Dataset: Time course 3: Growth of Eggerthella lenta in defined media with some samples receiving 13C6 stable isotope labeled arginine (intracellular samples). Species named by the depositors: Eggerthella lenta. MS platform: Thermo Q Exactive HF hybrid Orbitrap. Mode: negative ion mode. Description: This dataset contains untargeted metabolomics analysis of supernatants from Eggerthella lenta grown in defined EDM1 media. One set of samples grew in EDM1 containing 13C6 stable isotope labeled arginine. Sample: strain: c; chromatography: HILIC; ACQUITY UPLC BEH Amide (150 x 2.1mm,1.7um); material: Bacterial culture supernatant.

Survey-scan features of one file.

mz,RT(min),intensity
468.8024,6.85,1.3e4
548.7671,6.86,1.8e5
128.9653,6.86,1.5e5
128.9641,6.86,1.4e5
632.7289,6.86,1.1e5
800.6522,6.86,6.2e4
885.6136,6.86,3.0e4
843.6322,6.86,2.1e4
552.7639,6.86,1.9e4
384.8404,6.86,1.7e4
804.6486,6.86,1.7e4
233.1548,6.86,1.3e4
130.0509,6.87,1.5e5
128.9540,6.87,1.4e5
128.9669,6.87,5.5e4
128.9498,6.87,4.8e4
129.3725,6.87,3.0e4
128.5479,6.87,2.7e4
717.6908,6.88,3.3e4
636.7259,6.88,1.4e4
759.6700,6.90,2.8e4
89.0245,6.92,1.4e5
186.0228,6.94,9.9e4
214.0489,6.94,8.2e4
275.0101,6.94,5.7e4
491.1944,6.94,2.4e4
538.7384,6.94,1.8e4
299.1381,6.94,1.8e4
360.0994,6.95,1.2e5
213.0101,6.95,7.5e4
370.8150,6.95,4.2e4
321.0156,6.95,3.7e4
372.8126,6.95,2.4e4
231.0129,6.95,2.3e4
454.7770,6.95,2.2e4
293.1763,6.95,2.0e4
103.9204,6.95,1.8e4
128.0717,6.95,1.6e4
128.0098,6.95,1.5e4
313.9744,6.95,1.4e4
132.0125,6.96,4.0e4
165.0226,6.96,3.5e4
288.8511,6.96,2.1e4
406.7691,6.96,1.4e4
286.8539,6.97,3.4e4
490.7306,6.98,1.3e4
100.9147,7.00,4.1e4
144.8908,7.00,3.8e4
368.8129,7.00,1.7e4
116.9051,7.00,1.3e4
61.9883,7.01,1.8e5
98.9393,7.01,1.8e5
115.9427,7.01,9.4e4
115.8966,7.01,7.0e4
442.8129,7.01,3.4e4
144.9164,7.01,2.4e4
360.8514,7.02,2.4e4
444.8129,7.02,1.9e4
200.8900,7.03,6.9e4
145.9498,7.03,6.3e4
358.8516,7.03,5.2e4
280.9086,7.03,2.1e4
364.8702,7.03,1.5e4
162.9399,7.05,2.5e4
328.8104,7.06,1.3e5
132.8679,7.06,7.6e4
136.8630,7.06,2.4e4
276.8902,7.06,2.1e4
130.0510,7.07,2.0e5
115.8976,7.07,1.7e5
98.0249,7.07,1.1e5
115.9425,7.07,9.9e4
165.8944,7.07,6.7e4
194.9244,7.07,5.5e4
91.0189,7.07,3.2e4
136.9098,7.07,3.0e4
190.8612,7.07,2.4e4
217.8801,7.07,2.4e4
180.9311,7.07,2.3e4
203.1039,7.07,2.1e4
215.8686,7.07,1.8e4
348.8221,7.07,1.8e4
162.8392,7.07,1.6e4
326.8161,7.07,1.5e4
192.9002,7.08,2.9e4
160.8421,7.08,2.1e4
300.8156,7.08,1.8e4
245.8751,7.08,1.4e4
187.0977,7.08,1.4e4
217.8657,7.08,1.3e4
102.0197,7.09,1.9e5
180.0667,7.09,1.9e4
236.9291,7.09,1.6e4
91.0082,7.09,1.5e4
116.2731,7.09,1.4e4
129.9363,7.11,1.5e5
144.9163,7.11,5.4e4
272.8205,7.11,3.7e4
122.9755,7.11,2.7e4
185.9475,7.11,2.0e4
128.0621,7.11,1.7e4
84.0092,7.11,1.5e4
232.9314,7.12,1.9e5
114.9341,7.12,1.8e5
213.0100,7.12,1.7e5
230.0127,7.12,1.4e5
144.9263,7.12,1.2e5
229.9374,7.12,9.2e4
132.9235,7.12,9.1e4
186.0228,7.12,7.7e4
202.9291,7.12,7.5e4
100.9298,7.12,7.4e4
233.9302,7.12,6.2e4
171.9471,7.12,6.1e4
278.0182,7.12,5.0e4
275.0101,7.12,4.8e4
116.9050,7.12,4.8e4
184.0075,7.12,3.8e4
248.9221,7.12,3.1e4
308.9981,7.12,2.6e4
219.9502,7.12,2.5e4
280.0137,7.12,2.5e4
119.9244,7.12,2.4e4
235.0727,7.12,2.3e4
265.9890,7.12,2.3e4
255.9271,7.12,2.2e4
130.9365,7.12,2.1e4
101.9414,7.12,2.1e4
196.9471,7.12,2.1e4
315.9382,7.12,2.0e4
61.9792,7.12,1.8e4
164.0354,7.12,1.6e4
265.9560,7.12,1.6e4
214.9353,7.12,1.4e4
192.8905,7.12,1.4e4
90.9998,7.12,1.4e4
276.0179,7.13,2.0e5
100.9139,7.13,9.8e4
174.9263,7.13,9.6e4
116.9513,7.13,6.3e4
100.9262,7.13,6.3e4
236.9530,7.13,5.1e4
363.1072,7.13,4.7e4
116.9318,7.13,4.3e4
188.9418,7.13,4.2e4
321.0155,7.13,3.6e4
186.9341,7.13,3.3e4
83.9308,7.13,3.1e4
248.9867,7.13,3.0e4
144.9126,7.13,2.3e4
134.9228,7.13,2.1e4
85.9466,7.13,1.7e4
201.9577,7.13,1.5e4
100.9526,7.14,1.8e5
144.9561,7.14,1.2e5
129.0387,7.14,7.8e4
144.9297,7.14,6.7e4
94.9807,7.14,4.1e4
116.9329,7.14,2.9e4
168.9811,7.14,2.5e4
147.9274,7.14,2.5e4
84.9387,7.14,2.2e4
101.9378,7.14,2.2e4
184.8898,7.14,2.0e4
119.0236,7.14,1.5e4
127.9420,7.14,1.4e4
225.8975,7.15,2.5e4
189.9317,7.15,2.2e4
135.9025,7.15,2.1e4
173.8846,7.15,1.4e4
281.9501,7.15,1.3e4
144.8922,7.16,1.3e5
146.9274,7.16,9.5e4
214.8799,7.17,4.4e4
183.9344,7.17,3.5e4
178.9033,7.17,3.2e4
196.8948,7.17,2.9e4
196.8772,7.17,1.5e4
327.8596,7.19,2.0e4
238.8703,7.19,1.8e4
170.8709,7.19,1.7e4
175.9304,7.19,1.4e4
115.9247,7.20,1.4e5
328.8105,7.20,1.3e5
259.8164,7.20,3.7e4
144.9341,7.20,2.3e4
261.8927,7.20,2.1e4
160.8422,7.20,1.6e4
336.8591,7.20,1.4e4
157.8630,7.20,1.4e4
162.8391,7.20,1.3e4
155.8657,7.21,7.4e4
315.8339,7.21,3.5e4
100.9401,7.21,3.0e4
317.8305,7.21,2.5e4
245.8491,7.21,2.0e4
154.8688,7.21,1.5e4
257.8194,7.22,1.1e5
132.8679,7.22,9.5e4
119.9076,7.22,7.8e4
199.8511,7.22,6.8e4
165.8945,7.22,6.5e4
102.9488,7.22,4.3e4
325.8626,7.22,3.5e4
218.8536,7.22,2.6e4
209.9192,7.22,1.8e4
263.8897,7.22,1.3e4
100.9515,7.23,1.2e5
335.9123,7.23,1.8e4
98.9412,7.23,1.5e4
115.8971,7.25,1.7e5
100.9142,7.25,1.3e5
115.9427,7.25,1.3e5
148.9188,7.25,3.5e4
143.0543,7.25,1.4e4
173.8289,7.25,1.4e4
100.9360,7.26,1.6e5
255.8224,7.26,1.1e5
244.8488,7.26,9.2e4
234.8200,7.26,6.9e4
267.8482,7.26,4.3e4
198.8646,7.26,3.1e4
121.9046,7.26,2.9e4
164.8976,7.26,2.3e4
194.8558,7.26,2.3e4
84.9387,7.26,2.3e4
138.8900,7.26,2.2e4
159.9392,7.26,2.1e4
338.8595,7.26,1.8e4
307.8563,7.26,1.7e4
197.8080,7.26,1.5e4
101.2199,7.26,1.5e4
307.8811,7.26,1.4e4
170.8334,7.26,1.4e4
115.9440,7.27,2.1e5
146.9386,7.27,2.0e5
163.8975,7.27,1.8e5
216.8539,7.27,1.7e5
135.8948,7.27,1.7e5
130.0510,7.27,1.7e5
144.9545,7.27,1.2e5
192.9289,7.27,1.1e5
169.8340,7.27,9.5e4
294.8313,7.27,8.2e4
201.8592,7.27,7.3e4
144.9311,7.27,6.8e4
265.8511,7.27,6.3e4
137.8919,7.27,5.8e4
180.8997,7.27,5.8e4
219.8456,7.27,4.7e4
229.8744,7.27,4.5e4
313.8368,7.27,4.1e4
188.9333,7.27,3.3e4
224.9088,7.27,3.2e4
90.9336,7.27,3.0e4
221.8427,7.27,3.0e4
235.8203,7.27,2.1e4
182.8966,7.27,2.0e4
214.8595,7.27,1.7e4
243.8994,7.27,1.7e4
388.8422,7.27,1.7e4
275.8879,7.27,1.6e4
331.9330,7.27,1.4e4
191.9324,7.27,1.4e4
162.9139,7.27,1.4e4
153.8686,7.28,1.2e5
217.8541,7.28,3.5e4
117.0433,7.28,2.3e4
236.8173,7.28,2.1e4
284.8415,7.28,1.6e4
167.8367,7.29,7.4e4
171.8315,7.29,5.2e4
260.9165,7.29,2.7e4
372.8084,7.29,2.5e4
386.8417,7.29,2.0e4
312.8365,7.31,1.7e5
161.9137,7.31,1.2e5
132.9002,7.31,7.5e4
75.0088,7.31,6.6e4
100.9262,7.31,6.3e4
277.8288,7.31,2.1e4
277.8770,7.31,2.0e4
196.8533,7.31,1.9e4
353.8964,7.31,1.8e4
211.8856,7.31,1.7e4
105.0194,7.31,1.4e4
257.9138,7.31,1.4e4
116.9062,7.32,5.6e4
334.8923,7.32,2.0e4
202.8577,7.32,1.5e4
338.7957,7.32,1.3e4
155.0100,7.33,3.1e4
114.9341,7.34,2.0e5
223.9087,7.34,1.7e5
215.8769,7.34,9.5e4
160.9356,7.34,6.7e4
292.9667,7.34,4.9e4
274.8908,7.34,4.8e4
112.9992,7.34,4.7e4
97.9314,7.34,4.0e4
128.9286,7.34,3.6e4
188.9419,7.34,1.8e4
361.9620,7.34,1.7e4
200.8512,7.34,1.6e4
128.0087,7.34,1.5e4
156.0127,7.34,1.5e4
315.9383,7.34,1.4e4
293.9744,7.35,1.5e5
195.9059,7.35,1.3e5
157.9314,7.35,9.1e4
232.9318,7.35,7.7e4
143.9157,7.35,7.2e4
230.9665,7.35,7.0e4
148.0438,7.35,6.9e4
105.9894,7.35,4.8e4
247.9692,7.35,3.6e4
338.9722,7.35,2.5e4
399.0209,7.35,2.1e4
237.8713,7.35,2.0e4
140.9862,7.35,1.6e4
128.0629,7.35,1.4e4
363.9625,7.35,1.4e4
273.8913,7.36,1.7e5
177.9032,7.36,1.7e5
196.9031,7.36,4.1e4
171.9106,7.36,3.8e4
212.9110,7.36,3.7e4
160.0615,7.36,2.3e4
195.9139,7.36,2.2e4
297.9703,7.36,2.0e4
234.8724,7.38,1.7e4
133.9237,7.38,1.4e4
100.9155,7.39,1.6e5
144.9569,7.39,1.0e5
116.9048,7.39,6.7e4
255.8224,7.39,5.5e4
90.9883,7.39,3.6e4
128.0088,7.39,2.4e4
145.8914,7.39,1.6e4
335.8913,7.40,1.5e5
96.9697,7.40,9.9e4
116.9528,7.40,5.9e4
100.9305,7.40,5.7e4
275.8800,7.40,5.5e4
201.9062,7.40,5.1e4
219.8456,7.40,3.5e4
116.9332,7.40,3.1e4
95.9762,7.40,2.3e4
299.9193,7.40,2.2e4
174.8872,7.40,2.1e4
340.7965,7.40,1.8e4
231.8712,7.40,1.7e4
262.9121,7.40,1.6e4
158.0461,7.40,1.4e4
386.8418,7.40,1.3e4
192.9114,7.41,5.0e4
256.8466,7.41,3.3e4
289.8858,7.41,2.8e4
207.9187,7.41,2.4e4
310.8421,7.41,2.1e4
216.8769,7.41,2.1e4
236.8174,7.41,1.5e4
115.9431,7.42,1.6e5
100.9516,7.42,1.2e5
313.8368,7.42,3.9e4
209.9192,7.43,1.9e4
158.9390,7.43,1.4e4
167.8368,7.45,4.8e4
336.8914,7.45,2.4e4
196.9101,7.45,1.4e4
314.8350,7.45,1.4e4
100.9529,7.46,1.2e5
311.8338,7.46,2.8e4
144.9432,7.46,1.9e4
206.9060,7.46,1.7e4
135.8948,7.47,1.4e5
144.8906,7.47,1.0e5
258.9161,7.47,6.7e4
169.8340,7.47,4.7e4
116.2731,7.47,1.7e4
164.0354,7.47,1.4e4
115.8972,7.48,1.7e5
100.9145,7.48,1.4e5
285.9087,7.48,1.3e5
134.8654,7.48,6.1e4
229.9011,7.48,4.6e4
90.9874,7.48,4.0e4
234.8200,7.48,3.8e4
260.9164,7.48,3.0e4
142.9818,7.48,2.8e4
131.0350,7.48,2.8e4
200.8902,7.48,1.6e4
385.8338,7.48,1.3e4
192.0668,7.49,1.7e5
130.0510,7.49,1.6e5
239.9032,7.49,9.6e4
171.8316,7.49,3.5e4
353.8963,7.49,2.6e4
170.8334,7.49,1.6e4
379.8215,7.49,1.5e4
